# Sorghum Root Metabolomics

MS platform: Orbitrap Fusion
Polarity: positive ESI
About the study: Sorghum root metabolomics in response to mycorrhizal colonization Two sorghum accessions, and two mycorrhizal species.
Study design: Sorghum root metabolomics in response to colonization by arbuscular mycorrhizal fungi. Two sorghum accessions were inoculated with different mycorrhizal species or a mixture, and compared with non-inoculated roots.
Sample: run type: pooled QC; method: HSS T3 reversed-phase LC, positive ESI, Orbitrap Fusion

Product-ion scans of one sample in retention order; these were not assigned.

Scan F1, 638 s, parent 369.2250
82.9550 (5), 91.0538 (4), 119.0486 (15), 147.0437 (18), 151.8546 (4), 154.9298 (4), 175.0385 (100), 182.8321 (5), 207.0646 (79), 208.8365 (5), 278.1742 (4), 351.2136 (27), 369.2253 (12)

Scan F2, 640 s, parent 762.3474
107.0854 (4), 133.1003 (4), 135.1159 (5), 139.1111 (5), 179.0482 (4), 224.1085 (5), 231.0433 (7), 242.1201 (27), 275.2003 (7), 292.2270 (3), 333.1879 (5), 344.1398 (50), 345.1466 (6), 350.2143 (26), 407.2349 (5), 453.2414 (100), 525.2607 (10), 546.7441 (3)

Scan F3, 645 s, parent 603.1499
121.0280 (43), 127.0390 (3), 153.0176 (3), 175.1472 (2), 193.1578 (2), 257.0818 (2), 267.0645 (6), 269.0814 (6), 285.0757 (39), 295.0964 (95), 301.0742 (2), 303.0867 (6), 363.0862 (4), 391.0802 (9), 405.0496 (2), 405.0970 (100), 405.1594 (3), 406.1034 (4), 415.1171 (11), 517.2289 (2), 541.0515 (3), 541.1491 (91), 541.2459 (2)

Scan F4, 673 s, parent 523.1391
82.0631 (4), 105.0382 (3), 158.8177 (4), 269.0815 (7), 362.1815 (4), 371.0949 (6), 383.0885 (4), 387.0866 (11), 403.0773 (5), 479.1128 (4), 523.1381 (100)

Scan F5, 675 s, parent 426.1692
125.8643 (3), 148.5218 (6), 173.5061 (11), 280.0999 (100), 282.1163 (10), 364.6034 (4)

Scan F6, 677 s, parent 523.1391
98.9613 (6), 121.1011 (7), 173.1321 (8), 255.0649 (10), 257.1909 (8), 269.0797 (8), 383.0952 (7), 403.0807 (15), 403.8239 (5), 520.5979 (5), 523.1359 (100)

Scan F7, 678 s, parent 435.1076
121.0276 (6), 241.0487 (13), 270.0527 (11), 282.0523 (16), 311.8819 (4), 365.1006 (4), 403.0800 (11), 435.1071 (100)

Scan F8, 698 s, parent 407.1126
193.0638 (6), 201.1654 (5), 255.0663 (12), 257.0960 (5), 267.0656 (12), 407.1124 (100)

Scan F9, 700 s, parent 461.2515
112.9993 (4), 120.0184 (5), 299.0913 (24), 328.0800 (4), 402.9989 (5), 461.2508 (100)

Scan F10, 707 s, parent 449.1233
193.0483 (4), 255.0654 (15), 256.0765 (5), 273.9801 (5), 282.0513 (9), 284.0669 (11), 417.0999 (8), 449.1228 (100)

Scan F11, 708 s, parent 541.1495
106.0187 (3), 121.0279 (12), 127.0384 (3), 217.1215 (11), 255.0650 (51), 269.0806 (49), 281.0806 (100), 281.1085 (2), 307.0585 (4), 383.0915 (51), 384.0992 (48), 401.1009 (8), 403.0827 (5), 405.0969 (5), 523.1367 (11)

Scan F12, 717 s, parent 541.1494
111.0436 (1), 121.0279 (95), 155.0094 (1), 255.0339 (2), 255.0648 (100), 269.0803 (9), 275.1648 (1), 281.0812 (3), 285.0766 (2), 295.0963 (94), 395.1697 (1), 398.1145 (1), 405.0603 (2), 415.1170 (7), 421.1284 (4), 523.1395 (6)

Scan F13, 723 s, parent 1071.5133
271.0428 (3), 288.7403 (2), 299.1972 (14), 359.9699 (2), 440.7954 (2), 443.2380 (5), 461.2497 (12), 485.2509 (2), 503.1736 (3), 503.2612 (100), 547.2513 (74), 1001.0206 (2)

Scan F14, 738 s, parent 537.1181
87.0487 (4), 168.8077 (5), 250.8044 (4), 255.0660 (100), 267.0662 (12), 271.0611 (93), 282.2800 (8), 283.0611 (15), 362.9819 (5), 462.1441 (5), 529.5321 (5)

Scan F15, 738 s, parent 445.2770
99.1180 (4), 115.0895 (3), 381.0519 (4), 406.1714 (4), 445.2773 (100)

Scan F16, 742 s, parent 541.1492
121.0279 (100), 255.0655 (5), 269.0804 (91), 281.0808 (71), 302.0179 (4), 365.8352 (4), 401.1003 (4), 415.0848 (4), 421.1313 (4), 447.4951 (4), 492.8311 (4)

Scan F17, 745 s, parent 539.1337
255.0651 (47), 255.0965 (1), 285.0757 (92), 371.0907 (2), 387.0865 (4), 388.0940 (4), 399.0863 (100), 400.0483 (2), 400.0942 (88), 539.1334 (47)

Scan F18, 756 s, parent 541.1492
121.0277 (100), 134.1751 (2), 255.0650 (9), 269.0476 (3), 269.0805 (90), 281.0805 (61), 331.0840 (2), 383.0928 (3), 384.0984 (4), 401.1005 (5), 421.1274 (6)

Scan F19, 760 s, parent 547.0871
147.0431 (10), 175.1263 (4), 257.0444 (26), 263.0544 (100), 547.0864 (74)

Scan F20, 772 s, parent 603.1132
153.0178 (100), 301.0334 (11), 302.0422 (6), 572.6016 (4)

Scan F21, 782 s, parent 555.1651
80.9823 (5), 121.0278 (30), 156.9089 (6), 187.0394 (5), 269.0807 (44), 295.0962 (36), 298.2008 (5), 339.0861 (6), 403.0859 (7), 435.0710 (100), 435.1349 (7), 472.7802 (5)

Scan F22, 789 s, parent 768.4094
177.0323 (4), 231.0430 (8), 253.1570 (6), 397.3080 (11), 407.2975 (5), 464.2972 (5), 466.3130 (14), 482.3080 (25), 484.3252 (9), 500.3180 (24), 567.3250 (32), 568.3118 (5), 585.3355 (100), 603.3456 (45), 605.0262 (4), 657.3528 (15)

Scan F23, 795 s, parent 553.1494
87.0680 (5), 255.0659 (14), 269.0807 (40), 285.0753 (15), 298.7148 (6), 299.0912 (52), 338.1249 (6), 413.1021 (100), 414.1097 (89), 553.1477 (46)

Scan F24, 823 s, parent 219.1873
95.0487 (13), 109.8603 (4), 132.4209 (4), 173.5079 (13), 219.1868 (100)

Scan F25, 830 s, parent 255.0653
99.1373 (6), 105.7339 (6), 139.3633 (5), 154.0872 (6), 166.6663 (7), 173.4971 (22), 173.5161 (51), 255.0650 (100)

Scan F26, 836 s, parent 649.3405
134.8959 (3), 487.2866 (45), 649.3395 (100)

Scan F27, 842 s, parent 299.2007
145.1006 (28), 282.2790 (100), 284.0670 (5), 299.2016 (11)

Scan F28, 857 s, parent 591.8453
209.1282 (2), 275.1785 (1), 292.2018 (3), 293.1866 (4), 302.1858 (8), 354.8210 (1), 358.2488 (2), 376.2594 (88), 376.3384 (1), 377.2626 (11), 394.2730 (1), 403.2219 (3), 403.7210 (6), 404.2217 (1), 432.1793 (100), 433.1824 (12), 450.1898 (13), 451.1928 (2)

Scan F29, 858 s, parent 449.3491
82.3143 (5), 125.8058 (5), 142.2948 (5), 148.5172 (12), 173.5084 (15), 300.2415 (5), 376.2593 (100)

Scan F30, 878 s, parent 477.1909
180.2154 (3), 253.0408 (6), 292.9950 (4), 307.0959 (6), 320.1039 (5), 431.1842 (15), 449.1957 (5), 459.1831 (12), 477.1907 (100)

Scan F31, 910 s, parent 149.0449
91.0567 (100), 93.0361 (46), 97.9028 (13), 111.0436 (58), 121.0280 (98), 121.0395 (54), 149.0438 (21)

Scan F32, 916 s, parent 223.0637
123.9449 (10), 149.0226 (11), 171.5498 (10), 173.5105 (100)

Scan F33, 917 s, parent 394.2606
102.0910 (2), 123.0550 (1), 207.1125 (26), 208.1156 (38), 209.1179 (30), 224.1390 (21), 225.1198 (2), 225.1420 (26), 226.1446 (21), 227.1291 (2), 235.1269 (1), 290.1846 (2), 291.1898 (4), 292.1921 (8), 293.1754 (3), 308.1967 (17), 309.1579 (2), 309.1996 (43), 310.2025 (100), 319.1836 (1), 320.1855 (3), 374.2441 (4), 376.2498 (80), 377.2632 (2)

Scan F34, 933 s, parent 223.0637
109.2584 (33), 148.5218 (59), 173.5109 (100), 176.9775 (47), 209.0116 (59)

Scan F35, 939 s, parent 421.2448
149.0226 (15), 150.0259 (8), 151.0277 (5), 154.8593 (3), 155.0102 (4), 207.1358 (8), 234.1232 (3), 235.1185 (3), 236.1259 (9), 253.1294 (9), 290.1881 (4), 291.1938 (100), 375.2521 (11), 376.2592 (34), 394.2804 (3)

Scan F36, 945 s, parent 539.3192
177.8836 (3), 183.9740 (3), 282.2786 (19), 283.2815 (37), 284.2846 (25), 328.7617 (3), 389.8335 (3), 535.8655 (3), 539.3179 (100)

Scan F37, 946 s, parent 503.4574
123.1162 (37), 218.1493 (5), 364.3203 (32), 430.3681 (100), 503.4574 (21)

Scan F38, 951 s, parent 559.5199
123.1163 (34), 155.8723 (5), 190.9377 (4), 211.8224 (4), 265.1753 (4), 420.3837 (33), 458.4378 (5), 486.4302 (100), 559.5182 (71)

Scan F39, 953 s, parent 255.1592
83.0853 (91), 84.9297 (94), 107.0854 (85), 133.1658 (99), 155.0707 (88), 156.1423 (96), 248.9894 (100)

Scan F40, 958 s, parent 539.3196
122.0633 (2), 272.7134 (2), 281.2946 (5), 282.2789 (19), 283.2817 (34), 284.2848 (20), 300.3095 (3), 539.3183 (100)

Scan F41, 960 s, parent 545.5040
120.9824 (6), 123.1164 (52), 301.1805 (8), 334.7879 (6), 384.3975 (6), 406.3680 (29), 472.4150 (100), 545.5040 (21)

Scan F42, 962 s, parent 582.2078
104.8684 (6), 281.2958 (20), 282.2787 (100), 299.3049 (22), 324.0333 (7), 439.3164 (6), 473.6625 (6), 552.0756 (6)

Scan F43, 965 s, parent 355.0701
81.0696 (2), 91.0567 (49), 109.1001 (2), 115.9116 (2), 266.9986 (7), 268.9780 (20), 279.2034 (2), 284.9827 (3), 285.0095 (100), 285.0460 (3), 303.0195 (13), 308.9025 (3)

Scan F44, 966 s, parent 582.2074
223.0620 (7), 281.2953 (21), 282.2788 (100), 285.0091 (13), 299.3053 (19), 311.6691 (6), 355.0691 (14), 463.2423 (8)

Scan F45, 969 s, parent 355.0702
81.0692 (3), 91.0567 (60), 95.0848 (2), 109.1011 (2), 125.8814 (2), 139.8736 (2), 196.1689 (3), 214.8671 (3), 266.9991 (8), 268.9782 (22), 285.0095 (100), 303.0216 (8)

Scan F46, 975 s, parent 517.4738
123.1164 (59), 175.0365 (5), 289.9884 (6), 354.8363 (5), 378.3355 (12), 444.3837 (100), 517.4725 (40)

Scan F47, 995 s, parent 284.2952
99.8706 (5), 242.2096 (5), 284.2946 (100)

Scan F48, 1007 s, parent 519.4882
81.0699 (6), 123.1169 (56), 300.1322 (5), 307.8772 (4), 380.3542 (21), 446.4012 (100), 519.4909 (43)

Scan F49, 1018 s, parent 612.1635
105.0826 (5), 223.0632 (29), 225.0425 (30), 227.0219 (6), 281.0501 (10), 285.0096 (16), 299.0614 (100), 355.0696 (44)

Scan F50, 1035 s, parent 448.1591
144.8315 (5), 191.0732 (4), 266.9643 (4), 380.0826 (6), 382.0999 (35), 384.1179 (18), 390.1490 (4), 400.1097 (9), 402.1267 (73), 420.1373 (100)

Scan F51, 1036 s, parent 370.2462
102.5923 (6), 106.9135 (5), 124.0864 (100), 124.2527 (6), 148.5160 (11), 153.6527 (6), 173.5126 (12)

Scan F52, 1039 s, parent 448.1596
240.1951 (4), 366.1116 (5), 380.0873 (9), 382.0998 (34), 384.1165 (17), 400.1111 (8), 402.1265 (80), 420.1371 (100)
